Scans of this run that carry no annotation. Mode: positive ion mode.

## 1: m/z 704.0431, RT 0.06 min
[602.021,1353] / [644.009,10000] / [645.016,2056]

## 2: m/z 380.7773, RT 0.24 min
[112.897,4060] / [114.894,2878] / [136.049,4399] / [152.023,10000] / [153.029,423]
[154.023,925] / [154.061,2849] / [180.895,962] / [191.044,475] / [196.870,2157]
[200.042,495] / [207.014,684] / [207.991,479] / [212.846,849]

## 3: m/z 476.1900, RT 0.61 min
[137.049,450] / [216.115,10000] / [217.117,1175] / [311.124,465] / [363.167,2651]
[364.171,512]

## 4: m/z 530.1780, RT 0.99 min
[146.062,1685] / [159.093,405] / [188.072,10000] / [189.076,1348] / [205.098,1621]

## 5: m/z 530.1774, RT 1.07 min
[146.063,1559] / [188.072,10000] / [189.074,1115] / [205.098,1665] / [370.051,533]

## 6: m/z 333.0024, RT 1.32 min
[149.062,743] / [253.046,10000] / [254.050,1081] / [333.003,1003]

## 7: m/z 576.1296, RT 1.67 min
[105.034,682] / [174.024,3359] / [180.066,464] / [192.035,4368] / [193.038,455]
[210.046,3394] / [218.014,8013] / [219.017,938] / [228.056,1394] / [236.025,9092]
[237.028,1096] / [254.035,8999] / [255.038,955] / [272.046,1241] / [309.093,1992]
[327.103,4033] / [328.106,863] / [340.050,428] / [345.114,1969] / [346.116,414]
[353.082,1335] / [358.062,625] / [371.093,1218] / [397.072,10000] / [398.075,2323]
[399.077,415] / [415.083,8862] / [416.085,1765]

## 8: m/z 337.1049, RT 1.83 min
[184.173,1962] / [335.168,10000]

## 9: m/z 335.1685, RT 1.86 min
[184.170,1633] / [210.045,260] / [228.060,315] / [335.168,10000]

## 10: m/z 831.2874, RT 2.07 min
[259.077,3389] / [260.081,400] / [277.088,3369] / [278.091,413] / [309.084,1219]
[344.129,2991] / [345.133,622] / [395.132,426] / [435.122,693] / [462.174,605]
[479.196,2010] / [480.201,430] / [523.187,1720] / [524.191,467] / [567.176,10000]
[568.178,3262] / [569.180,709]

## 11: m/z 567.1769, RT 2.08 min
[188.041,660] / [259.077,10000] / [260.078,1571] / [277.087,6807] / [278.089,653]
[287.104,493] / [303.072,1804] / [304.128,698] / [312.071,550] / [344.129,1550]
[479.197,963] / [567.171,856]

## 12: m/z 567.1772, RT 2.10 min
[130.051,420] / [160.031,528] / [242.048,583] / [259.077,10000] / [260.078,1170]
[277.088,8755] / [278.088,1277] / [287.104,909] / [295.098,573] / [303.067,1600]
[321.074,410] / [344.129,1333] / [345.125,867] / [479.196,590] / [523.186,515]
[567.178,1118]

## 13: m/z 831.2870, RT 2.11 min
[242.052,551] / [259.076,4270] / [277.088,3057] / [278.091,682] / [287.108,1914]
[309.082,3533] / [310.091,751] / [312.068,751] / [333.001,613] / [344.129,3733]
[377.128,544] / [461.181,654] / [462.176,937] / [479.198,2390] / [480.194,1274]
[523.187,1702] / [524.183,909] / [567.176,10000] / [568.176,3774] / [569.178,730]
[571.161,654] / [595.178,640]

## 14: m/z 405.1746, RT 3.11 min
[209.015,557] / [211.066,420] / [229.053,961] / [229.142,10000] / [230.148,974]

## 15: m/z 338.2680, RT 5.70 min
[212.118,495] / [336.253,1309] / [338.269,10000]

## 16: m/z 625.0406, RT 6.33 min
[477.991,435] / [540.008,1168] / [622.029,10000] / [623.033,1886]

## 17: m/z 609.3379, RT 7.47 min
[128.958,348] / [607.325,701] / [609.342,10000]

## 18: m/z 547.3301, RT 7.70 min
[263.047,626] / [319.111,2974] / [320.115,486] / [375.173,10000] / [376.177,2336]
[431.235,3198] / [432.240,700] / [487.297,1245] / [488.301,457] / [509.280,3491]
[510.285,575]

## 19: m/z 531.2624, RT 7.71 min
[263.048,155] / [319.110,789] / [320.111,124] / [375.172,1709] / [376.175,603]
[377.178,98] / [431.237,279] / [432.245,200] / [531.263,10000]

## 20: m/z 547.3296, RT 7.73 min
[263.048,865] / [319.111,2681] / [320.116,583] / [375.173,10000] / [376.175,2786]
[377.179,430] / [431.236,3616] / [432.240,808] / [487.298,1322] / [488.302,466]
[509.279,3511] / [510.280,728]

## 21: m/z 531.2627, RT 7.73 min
[263.048,149] / [319.111,483] / [320.112,133] / [375.175,1161] / [376.180,455]
[431.240,431] / [432.239,167] / [531.262,10000]

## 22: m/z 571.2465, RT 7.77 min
[509.283,1881] / [510.284,1026] / [525.260,417] / [531.262,10000] / [532.269,3350]
[533.271,536] / [561.266,848] / [571.241,1011]

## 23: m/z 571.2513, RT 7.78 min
[509.280,2671] / [510.279,789] / [525.250,847] / [531.261,10000] / [532.270,2568]
[533.270,934] / [543.258,759] / [549.275,930] / [561.259,769] / [571.246,1216]

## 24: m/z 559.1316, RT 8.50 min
[184.891,174] / [559.131,10000]

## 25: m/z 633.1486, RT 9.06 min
[223.064,168] / [299.064,183] / [355.067,193] / [633.149,10000]

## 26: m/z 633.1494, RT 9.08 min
[207.031,71] / [223.063,218] / [225.043,91] / [225.068,99] / [268.992,94]
[281.053,71] / [283.053,79] / [287.011,168] / [300.063,132] / [342.774,91]
[355.074,192] / [356.069,105] / [357.069,254] / [358.079,105] / [359.040,98]
[361.023,94] / [373.097,77] / [633.149,10000]

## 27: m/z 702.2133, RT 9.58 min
[73.047,1931] / [149.051,506] / [167.054,646] / [207.032,707] / [223.065,6611]
[224.067,1614] / [225.053,1263] / [267.000,1486] / [268.979,518] / [281.054,2832]
[282.051,590] / [285.011,3115] / [286.013,996] / [287.007,523] / [297.087,1196]
[299.066,4097] / [300.064,1152] / [301.062,891] / [341.020,2637] / [342.023,1152]
[343.011,679] / [355.071,10000] / [356.072,3784] / [357.066,2321] / [358.070,573]
[359.032,5327] / [360.028,1396] / [361.034,829] / [371.103,3784] / [372.104,1141]
[373.084,812] / [429.090,3818] / [430.094,1274] / [431.088,790] / [445.119,779]
[644.012,873]

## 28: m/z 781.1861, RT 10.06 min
[149.046,190] / [223.066,387] / [224.067,346] / [225.039,133] / [225.062,246]
[266.999,98] / [268.001,103] / [281.050,216] / [282.054,116] / [283.048,173]
[285.011,150] / [286.013,249] / [287.006,95] / [297.083,135] / [299.064,441]
[300.065,199] / [301.061,195] / [341.017,177] / [342.017,171] / [343.023,163]
[355.072,701] / [356.072,567] / [357.073,914] / [358.070,150] / [359.029,251]
[361.024,259] / [363.023,92] / [371.101,249] / [372.102,177] / [373.098,311]
[429.088,119] / [431.092,252] / [432.086,172] / [446.128,87] / [447.107,106]
[781.187,10000]

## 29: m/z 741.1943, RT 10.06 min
[73.049,753] / [147.067,2703] / [149.045,2976] / [167.057,1936] / [221.088,2720]
[222.088,913] / [225.044,2032] / [239.096,2588] / [240.095,528] / [267.004,702]
[281.053,4985] / [282.053,803] / [283.046,853] / [285.008,807] / [299.063,10000]
[300.064,2710] / [301.064,1124] / [324.987,486] / [326.967,886] / [328.963,504]
[341.019,1968] / [342.021,1660] / [343.011,1005] / [344.977,1844] / [345.982,624]
[355.072,2234] / [356.069,821] / [359.029,4863] / [360.031,615] / [361.030,638]
[415.038,2532] / [416.038,1151] / [417.035,720] / [429.090,1697] / [430.092,936]
[503.113,546]

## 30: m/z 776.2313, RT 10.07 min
[73.048,906] / [147.067,659] / [149.046,931] / [167.055,540] / [223.064,2598]
[224.069,530] / [225.045,788] / [267.003,1025] / [281.053,2130] / [285.013,1053]
[286.016,502] / [297.085,948] / [298.084,446] / [299.064,3723] / [300.061,1287]
[341.020,1523] / [342.022,697] / [343.020,446] / [355.072,10000] / [356.071,3030]
[357.068,2649] / [358.068,432] / [359.032,2297] / [360.032,1049] / [361.029,627]
[371.103,3821] / [372.106,656] / [373.096,582] / [415.037,547] / [429.090,2391]
[430.096,742] / [431.085,533] / [445.120,693]

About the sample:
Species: Homo sapiens
MS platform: maXis
Preparation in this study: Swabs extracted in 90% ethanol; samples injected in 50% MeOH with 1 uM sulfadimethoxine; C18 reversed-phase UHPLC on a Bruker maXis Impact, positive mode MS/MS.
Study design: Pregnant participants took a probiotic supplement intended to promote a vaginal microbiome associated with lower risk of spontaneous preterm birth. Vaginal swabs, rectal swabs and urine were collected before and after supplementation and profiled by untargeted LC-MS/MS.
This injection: material: urine; clinical group: pregnant; treatment: before probiotic supplement; method: C18 RP-UHPLC, positive, Bruker maXis Impact
Data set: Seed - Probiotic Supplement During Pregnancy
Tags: vaginal swabs, rectal swabs, urine, probiotic, pregnant
